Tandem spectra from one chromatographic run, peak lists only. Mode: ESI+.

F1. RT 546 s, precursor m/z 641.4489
mass: [641.448, 639.475, 638.967, 638.467, 637.965, 630.449, 629.448, 301.214, 243.177, 173.151]
h: [17, 23, 78, 93, 100, 5, 8, 4, 5, 12]

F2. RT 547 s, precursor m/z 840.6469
mass: [838.945, 833.506, 374.274, 264.852, 255.236, 228.205, 227.198, 175.138, 173.150, 144.082]
h: [10, 10, 10, 9, 9, 19, 100, 17, 9, 11]

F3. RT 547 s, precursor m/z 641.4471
mass: [641.444, 639.470, 638.970, 638.570, 638.467, 637.966, 630.976, 629.959, 629.448, 173.153]
h: [31, 19, 39, 5, 100, 100, 6, 6, 11, 11]

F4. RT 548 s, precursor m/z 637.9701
mass: [637.968, 635.990, 635.490, 629.951, 627.474, 626.974, 269.716, 231.198, 173.152, 115.110]
h: [93, 67, 100, 7, 18, 27, 6, 6, 14, 6]

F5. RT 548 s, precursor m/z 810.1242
mass: [807.608, 806.418, 802.550, 337.099, 298.756, 298.732, 198.867, 174.162, 173.152, 117.091]
h: [73, 68, 70, 97, 70, 78, 76, 76, 86, 100]

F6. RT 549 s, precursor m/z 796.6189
mass: [796.614, 228.202, 227.199]
h: [70, 9, 100]

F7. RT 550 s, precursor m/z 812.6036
mass: [812.592, 810.615, 810.114, 809.613, 801.610, 801.108, 249.201, 173.154, 117.089, 115.111]
h: [83, 83, 100, 80, 11, 10, 10, 25, 25, 15]

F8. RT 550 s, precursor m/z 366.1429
mass: [341.167, 243.095, 129.983]
h: [61, 58, 100]

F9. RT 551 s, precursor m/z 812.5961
mass: [812.595, 810.620, 810.118, 809.956, 809.616, 809.330, 313.200, 173.153, 117.090, 115.109]
h: [63, 52, 100, 5, 66, 5, 5, 14, 5, 8]

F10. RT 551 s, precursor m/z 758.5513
mass: [758.545, 755.593, 754.597, 558.370, 557.367, 229.202, 228.205, 227.200, 207.129, 175.128]
h: [100, 17, 61, 15, 20, 31, 20, 47, 15, 23]

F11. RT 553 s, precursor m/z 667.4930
mass: [667.490, 665.507, 665.006, 664.504, 658.971, 656.495, 656.000, 309.279, 231.194, 117.090]
h: [66, 33, 82, 100, 11, 12, 23, 12, 29, 11]

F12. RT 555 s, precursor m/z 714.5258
mass: [714.522, 711.562, 710.581, 669.481, 474.295, 454.328, 228.198, 227.200, 178.132, 115.080]
h: [100, 12, 26, 12, 14, 11, 14, 22, 11, 13]

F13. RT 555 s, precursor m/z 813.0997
mass: [813.093, 811.114, 810.617, 810.115, 809.612, 429.279, 233.175, 231.194, 173.152, 115.111]
h: [32, 19, 55, 100, 46, 7, 6, 6, 22, 6]

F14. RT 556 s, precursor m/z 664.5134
mass: [664.510, 658.971, 657.004, 656.500, 655.996, 298.739, 231.195, 173.152, 117.089, 115.111]
h: [100, 5, 4, 11, 12, 4, 5, 7, 9, 5]

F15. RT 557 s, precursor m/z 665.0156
mass: [665.011, 658.474, 657.000, 656.495, 655.997, 228.205, 227.199, 173.152, 117.090, 115.110]
h: [100, 5, 5, 7, 16, 6, 36, 14, 7, 6]

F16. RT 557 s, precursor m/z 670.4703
mass: [668.494, 667.992, 667.488, 666.986, 659.483, 658.973, 658.478, 173.152, 117.091, 115.112]
h: [16, 35, 100, 81, 5, 7, 5, 8, 5, 4]

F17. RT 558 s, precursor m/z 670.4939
mass: [667.993, 667.486, 666.985, 272.698, 272.194, 243.174, 231.195, 214.154, 173.152, 115.110]
h: [67, 80, 100, 30, 39, 84, 31, 68, 56, 29]

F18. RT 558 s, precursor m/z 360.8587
mass: [358.377, 343.153, 258.046, 250.901, 192.944, 187.935, 163.110, 163.074, 149.054, 105.033]
h: [7, 13, 8, 14, 19, 9, 7, 100, 9, 35]

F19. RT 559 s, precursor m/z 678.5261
mass: [678.524, 676.172, 675.989, 675.466, 674.976, 670.005, 366.137, 365.136, 337.101, 115.112]
h: [65, 17, 14, 14, 11, 12, 22, 100, 28, 17]

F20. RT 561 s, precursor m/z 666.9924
mass: [666.989, 665.010, 664.510, 658.475, 656.493, 655.996, 327.757, 173.152, 117.091, 115.110]
h: [91, 63, 100, 4, 12, 16, 4, 12, 6, 7]

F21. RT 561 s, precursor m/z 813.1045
mass: [813.097, 811.115, 810.617, 810.114, 809.619, 231.194, 175.131, 173.153, 117.091, 115.112]
h: [79, 31, 65, 100, 54, 16, 11, 26, 23, 11]

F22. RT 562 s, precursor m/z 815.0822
mass: [813.096, 812.595, 812.094, 811.620, 811.372, 810.609, 387.269, 231.191, 173.152, 115.109]
h: [69, 100, 83, 8, 8, 14, 8, 10, 11, 20]

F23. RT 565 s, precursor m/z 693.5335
mass: [693.527, 691.508, 690.364, 685.517, 309.274, 289.235, 269.719, 173.151, 115.110, 97.099]
h: [100, 9, 12, 13, 9, 8, 10, 14, 17, 11]

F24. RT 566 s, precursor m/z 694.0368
mass: [694.032, 692.527, 685.518, 685.015, 386.798, 309.277, 269.719, 173.153, 117.089, 115.109]
h: [100, 6, 8, 7, 6, 10, 6, 18, 9, 11]

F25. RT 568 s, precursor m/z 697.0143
mass: [697.010, 695.031, 694.534, 694.033, 693.533, 686.024, 231.192, 173.155, 117.089, 115.111]
h: [41, 22, 42, 100, 40, 6, 7, 14, 8, 6]

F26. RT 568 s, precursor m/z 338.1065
mass: [338.107, 336.314, 336.184, 252.893, 179.116]
h: [100, 13, 20, 17, 19]

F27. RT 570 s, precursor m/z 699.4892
mass: [699.486, 697.508, 697.014, 696.510, 696.006, 687.995, 687.503, 243.172, 173.153, 115.111]
h: [20, 33, 81, 100, 95, 5, 7, 6, 6, 7]

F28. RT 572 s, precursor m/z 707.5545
mass: [707.544, 705.482, 704.988, 704.003, 699.781, 543.383, 366.142, 365.135, 339.761, 184.147]
h: [100, 14, 27, 17, 10, 10, 35, 84, 9, 11]

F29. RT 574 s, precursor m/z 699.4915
mass: [699.488, 697.509, 697.011, 696.507, 696.009, 689.018, 330.233, 173.153, 116.114, 115.110]
h: [40, 30, 86, 100, 73, 6, 8, 10, 7, 8]

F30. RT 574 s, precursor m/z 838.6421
mass: [838.632, 836.293, 558.429, 369.781, 337.176, 231.197, 216.920, 173.151, 117.090, 115.112]
h: [100, 10, 11, 11, 10, 10, 13, 13, 14, 12]

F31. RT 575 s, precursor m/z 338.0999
mass: [252.875, 195.111, 190.907, 179.070, 105.076]
h: [53, 67, 100, 87, 83]

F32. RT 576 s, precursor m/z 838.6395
mass: [838.637, 836.317, 835.613, 746.505, 250.915, 233.175, 175.130, 174.160, 117.091, 115.113]
h: [100, 11, 12, 9, 11, 13, 12, 9, 13, 13]

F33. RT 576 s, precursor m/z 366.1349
mass: [366.138, 364.206, 244.104, 243.105, 243.078, 214.965, 182.895, 164.084, 133.086]
h: [100, 9, 8, 11, 9, 9, 10, 9, 10]

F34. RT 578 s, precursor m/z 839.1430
mass: [839.138, 836.288, 830.116, 447.291, 302.182, 241.200, 233.177, 231.195, 173.152, 115.109]
h: [100, 8, 10, 8, 8, 7, 26, 15, 22, 10]

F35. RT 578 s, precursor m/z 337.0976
mass: [335.177, 162.912, 151.093, 84.873]
h: [100, 62, 66, 62]

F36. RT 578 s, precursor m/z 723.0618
mass: [723.057, 721.318, 720.982, 720.875, 720.207, 385.770, 283.268, 231.198, 176.134, 117.089]
h: [100, 58, 19, 18, 21, 17, 23, 21, 17, 26]

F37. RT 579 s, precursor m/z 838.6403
mass: [838.632, 836.614, 830.129, 487.312, 233.173, 231.196, 227.904, 173.152, 117.088, 115.110]
h: [100, 10, 8, 6, 9, 8, 5, 19, 8, 10]

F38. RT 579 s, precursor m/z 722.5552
mass: [722.550, 720.538, 719.737, 714.548, 679.973, 446.332, 232.182, 215.154, 117.090, 115.112]
h: [100, 14, 10, 13, 9, 9, 12, 11, 12, 10]

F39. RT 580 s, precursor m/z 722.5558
mass: [722.551, 715.029, 714.543, 714.048, 387.232, 289.235, 173.152, 117.090, 115.110, 115.073]
h: [100, 6, 4, 5, 4, 5, 7, 5, 5, 6]

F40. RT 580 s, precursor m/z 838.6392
mass: [838.635, 835.618, 742.229, 347.987, 233.176, 232.198, 175.132, 173.153, 117.092, 115.111]
h: [100, 6, 6, 6, 8, 9, 9, 18, 9, 18]

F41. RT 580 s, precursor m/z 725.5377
mass: [725.532, 723.555, 723.051, 722.551, 716.511, 714.534, 714.030, 233.172, 173.150, 117.091]
h: [65, 42, 87, 100, 9, 12, 10, 11, 10, 14]

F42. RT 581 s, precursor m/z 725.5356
mass: [725.532, 723.556, 723.052, 722.551, 714.538, 714.043, 231.194, 173.153, 117.091, 115.110]
h: [66, 56, 100, 89, 6, 5, 4, 17, 9, 6]

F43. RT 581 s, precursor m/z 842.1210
mass: [842.118, 840.137, 839.642, 839.140, 838.635, 233.171, 231.193, 173.153, 117.088, 115.113]
h: [29, 15, 41, 100, 72, 11, 8, 15, 10, 9]

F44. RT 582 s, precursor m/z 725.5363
mass: [725.531, 723.554, 723.054, 722.550, 714.540, 714.037, 173.152, 117.091, 115.112]
h: [54, 38, 80, 100, 5, 7, 16, 4, 6]

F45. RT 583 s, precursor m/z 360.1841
mass: [340.293, 164.077, 163.074, 107.966, 105.032]
h: [4, 13, 100, 13, 16]

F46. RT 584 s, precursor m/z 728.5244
mass: [726.536, 726.030, 725.526, 725.034, 716.519, 272.193, 243.176, 214.150, 185.132, 173.153]
h: [33, 55, 100, 42, 19, 43, 31, 38, 20, 27]

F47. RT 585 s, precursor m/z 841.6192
mass: [841.612, 839.639, 839.139, 838.635, 830.625, 233.176, 231.193, 175.130, 173.152, 117.090]
h: [49, 67, 82, 100, 7, 11, 8, 7, 22, 13]

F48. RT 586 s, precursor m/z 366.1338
mass: [366.138, 328.129, 318.020, 215.180, 205.197, 197.974, 151.108]
h: [100, 9, 8, 11, 10, 12, 9]

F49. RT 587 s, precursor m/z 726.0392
mass: [726.034, 724.052, 723.553, 723.054, 722.552, 714.547, 174.154, 173.153, 117.090, 115.111]
h: [29, 14, 42, 100, 48, 5, 6, 10, 5, 9]

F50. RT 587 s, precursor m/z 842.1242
mass: [842.118, 840.143, 839.930, 839.639, 839.138, 838.637, 233.174, 173.153, 117.090, 115.111]
h: [36, 34, 11, 46, 90, 100, 16, 22, 20, 25]

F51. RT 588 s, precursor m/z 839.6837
mass: [531.346, 232.202, 231.195, 176.137, 175.131, 174.157, 173.152, 117.093, 115.111, 115.077]
h: [36, 46, 42, 41, 46, 41, 100, 53, 96, 58]

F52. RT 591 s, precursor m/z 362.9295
mass: [347.308, 298.059, 225.017, 197.970, 192.934, 184.892, 164.076, 163.073, 151.091, 105.034]
h: [26, 27, 24, 24, 26, 26, 44, 100, 24, 28]

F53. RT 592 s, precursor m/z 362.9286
mass: [361.296, 284.994, 226.951, 226.880, 185.006, 164.081, 163.073, 158.966, 105.040]
h: [23, 24, 32, 21, 21, 22, 100, 35, 23]

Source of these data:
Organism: Homo sapiens
Acquired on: maXis
Preparation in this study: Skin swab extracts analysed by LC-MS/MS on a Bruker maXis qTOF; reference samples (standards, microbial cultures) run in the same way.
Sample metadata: material: skin swab
Study: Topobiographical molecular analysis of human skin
